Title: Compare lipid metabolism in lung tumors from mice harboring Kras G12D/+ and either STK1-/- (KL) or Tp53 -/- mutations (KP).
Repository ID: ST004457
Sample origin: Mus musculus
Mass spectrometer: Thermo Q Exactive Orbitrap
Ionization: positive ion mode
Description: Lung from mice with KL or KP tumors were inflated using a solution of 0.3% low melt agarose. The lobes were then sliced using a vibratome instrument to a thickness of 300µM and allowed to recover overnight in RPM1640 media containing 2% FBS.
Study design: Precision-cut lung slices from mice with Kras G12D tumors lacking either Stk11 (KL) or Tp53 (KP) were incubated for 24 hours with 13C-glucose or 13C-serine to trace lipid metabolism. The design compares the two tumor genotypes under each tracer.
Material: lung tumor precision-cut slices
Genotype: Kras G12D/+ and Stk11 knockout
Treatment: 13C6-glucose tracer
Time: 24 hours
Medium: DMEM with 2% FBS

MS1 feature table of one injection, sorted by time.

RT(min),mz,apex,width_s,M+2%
14.94,930.795,8.5e5,14,-
14.94,914.769,7.2e5,17,-
14.96,921.853,2.2e6,15,-
14.96,692.619,1.8e6,7,-
14.96,860.676,1.5e6,6,-
14.96,926.870,1.5e6,15,-
14.97,910.817,6.9e6,17,-
14.97,907.806,5.5e6,16,-
14.97,958.879,3.2e6,49,-
14.97,923.860,2.9e6,15,-
14.97,916.836,2.1e6,18,-
14.97,658.585,1.5e6,6,-
14.97,920.850,1.3e6,16,-
14.97,766.634,1.1e6,7,-
14.97,733.608,1.1e6,6,109
14.97,879.766,9.2e5,24,-
14.97,1012.923,9.2e5,51,-
14.97,730.598,9.1e5,7,61
14.97,929.880,8.3e5,15,-
14.97,679.564,7.3e5,7,-
14.98,916.774,8.1e5,12,80
14.99,674.608,5.8e6,6,11
14.99,877.760,1.1e6,18,-
14.99,929.791,1.1e6,12,-
14.99,875.754,9.9e5,18,-
14.99,928.877,7.8e5,15,-
15.00,638.644,2.8e6,6,18
15.00,874.750,8.4e5,19,-
15.00,1033.899,7.8e5,41,-
15.01,871.678,1.4e6,13,24
15.01,830.699,7.4e5,13,-
15.01,1440.991,6.8e5,7,53
15.02,874.688,1.7e6,18,-
15.03,807.757,4.2e6,12,-
15.03,1011.914,1.6e6,58,-
15.03,817.791,1.0e6,12,-
15.05,878.763,7.9e5,21,-
15.05,817.650,7.1e5,13,-
15.06,803.744,7.7e6,12,89
15.06,799.731,6.8e6,11,110
15.06,809.764,3.0e6,10,71
15.06,1010.911,2.3e6,62,-
15.06,808.761,2.1e6,10,-
15.06,709.608,1.1e6,7,86
15.06,825.729,7.5e5,9,-
15.07,800.672,5.3e6,13,-
15.07,797.663,2.8e6,13,23
15.07,813.778,1.9e6,10,78
15.08,816.647,1.2e6,13,-
15.08,716.633,7.9e5,17,-
15.08,578.512,7.0e5,12,-
15.10,813.637,7.0e5,10,-
15.11,975.723,9.4e5,12,-
15.12,654.657,6.5e6,7,73
15.12,662.684,1.7e6,7,-
15.12,1450.310,1.0e6,6,49
15.12,660.727,8.0e5,6,80
15.12,754.691,7.7e5,14,-
15.12,656.713,7.0e5,7,-
15.13,1322.264,3.6e6,5,43
15.13,666.698,2.8e6,7,96
15.13,664.691,2.4e6,7,-
15.13,1300.282,2.3e6,5,54
15.13,646.681,2.2e6,6,-
15.13,670.711,2.2e6,6,64
15.13,648.688,2.0e6,8,95
15.13,614.623,1.8e6,6,-
15.13,658.671,1.7e6,7,58
15.13,644.674,1.7e6,6,-
15.13,757.702,1.4e6,12,-
15.13,974.720,1.3e6,16,-
15.13,688.600,1.2e6,7,-
15.13,674.725,8.8e5,6,107
15.13,658.720,7.1e5,7,-
15.14,636.647,5.5e6,6,-
15.14,640.661,1.6e6,6,68
15.14,652.700,1.5e6,7,64
15.14,709.692,1.5e6,7,-
15.14,678.738,9.1e5,6,97
15.14,520.509,7.9e5,21,-
15.14,661.681,7.8e5,6,-
15.15,638.654,3.8e6,7,-
15.16,608.634,1.3e6,7,-
15.16,742.634,8.6e5,9,-
15.20,561.485,7.9e5,7,-
15.21,1350.372,3.8e6,12,-
15.21,798.712,1.3e6,25,-
15.21,1032.895,1.1e6,32,-
15.22,658.649,3.0e6,6,16
15.22,565.555,1.6e6,7,-
15.23,872.752,5.9e6,14,-
15.23,676.660,4.1e6,6,18
15.23,718.634,2.3e6,8,16
15.23,583.566,1.5e6,6,-
15.24,873.694,9.6e5,14,-
15.25,1449.980,9.8e5,8,-
15.25,830.663,4.1e6,7,17
15.25,846.695,2.4e6,12,18
15.25,599.503,1.7e6,8,-
15.25,1467.007,1.2e6,7,-
15.26,876.704,9.2e5,14,-
15.28,635.653,3.4e6,7,-
15.28,1468.010,1.2e6,6,-
15.28,855.767,7.8e5,16,-
15.29,851.754,9.2e5,13,-
15.29,882.826,8.0e5,14,-
15.29,1471.962,7.5e5,9,-
15.30,676.625,9.7e5,7,-
15.31,659.597,2.9e6,6,-
15.31,1040.770,1.5e6,12,-
15.31,920.311,8.4e5,7,-
15.32,674.608,1.8e6,7,-
15.32,904.808,9.8e5,7,-
15.32,921.312,9.0e5,6,42
15.33,921.694,2.1e6,13,35
15.33,853.760,1.0e6,17,-
15.33,925.767,9.2e5,12,-
15.33,852.757,7.2e5,14,-
15.34,850.688,2.3e6,26,-
15.34,952.776,1.8e6,15,26
15.34,848.743,1.6e6,24,55
15.34,940.678,1.0e6,13,-
15.35,924.704,3.3e6,12,-
15.35,927.775,8.4e5,12,-
15.38,871.679,9.6e5,10,-
15.38,810.753,7.8e5,25,-
15.38,647.458,7.5e5,7,-
15.39,867.727,6.9e6,14,-
15.39,642.603,6.4e6,7,10
15.39,925.707,2.1e6,11,-
15.39,647.558,1.5e6,7,-
15.39,699.677,1.3e6,16,-
15.40,851.692,1.3e6,27,-
15.41,983.883,1.8e6,56,-
15.41,874.689,1.6e6,12,-
15.41,636.657,1.2e6,8,-
15.41,658.588,7.9e5,7,-
15.42,676.660,2.6e6,7,10
15.42,656.582,1.7e6,8,-
15.42,661.599,1.6e6,6,-
15.42,948.712,1.3e6,11,-
15.43,634.650,7.0e6,15,-
15.43,950.719,2.8e6,13,-
15.43,658.649,1.8e6,7,-
15.43,909.788,1.6e6,50,-
15.43,566.558,1.3e6,6,-
15.43,700.681,7.6e5,13,-
15.44,786.414,1.0e6,6,-
15.44,605.549,9.7e5,9,-
15.45,982.879,2.5e6,51,-
15.45,600.592,2.2e6,6,-
15.45,657.584,9.9e5,7,-
15.46,872.711,7.7e6,13,18
15.46,565.555,3.0e6,7,-
15.46,583.566,2.5e6,6,11
15.46,663.605,9.8e5,6,-
15.46,944.761,6.1e6,13,-
15.46,947.709,1.6e6,13,-
15.46,951.722,1.6e6,12,-
15.46,971.710,9.8e5,19,-
15.47,878.759,2.0e6,15,-
15.47,790.694,1.7e6,10,-
15.47,828.742,9.7e5,14,-
15.47,540.503,7.3e5,10,-
15.51,681.579,7.7e5,6,-
15.51,898.726,7.2e5,9,-
15.52,848.682,1.3e6,24,-
15.52,784.734,1.1e6,10,-
15.53,676.623,5.4e6,7,13
15.54,664.700,4.8e6,6,-
15.54,674.734,3.4e6,6,69
15.54,674.642,2.2e6,6,35
15.54,684.767,2.2e6,6,55
15.54,847.678,2.1e6,24,-
15.54,678.655,6.8e5,6,85
15.55,670.720,7.1e6,6,73
15.55,666.707,6.8e6,6,106
15.55,660.687,5.5e6,6,58
15.55,680.754,2.8e6,6,103
15.55,678.747,2.3e6,6,-
15.55,947.730,1.0e6,14,-
15.55,756.614,7.1e5,6,-
15.56,972.713,8.5e5,10,-
15.56,761.630,7.3e5,7,87
15.56,759.623,6.9e5,6,-
15.59,946.727,1.8e6,17,-
15.59,979.851,2.5e6,39,-
15.60,979.824,7.4e5,19,-
15.61,827.753,2.8e6,25,-
15.61,903.776,1.9e6,16,-
15.62,692.633,3.9e6,17,-
15.62,898.697,2.6e6,28,-
15.62,907.789,1.1e6,11,-
15.62,913.796,9.0e5,16,-
15.62,941.849,8.6e5,19,-
15.62,977.758,7.5e5,19,-
15.63,978.848,3.8e6,39,-
15.63,901.768,1.9e6,15,-
15.63,905.783,1.9e6,15,-
15.63,743.652,1.2e6,17,-
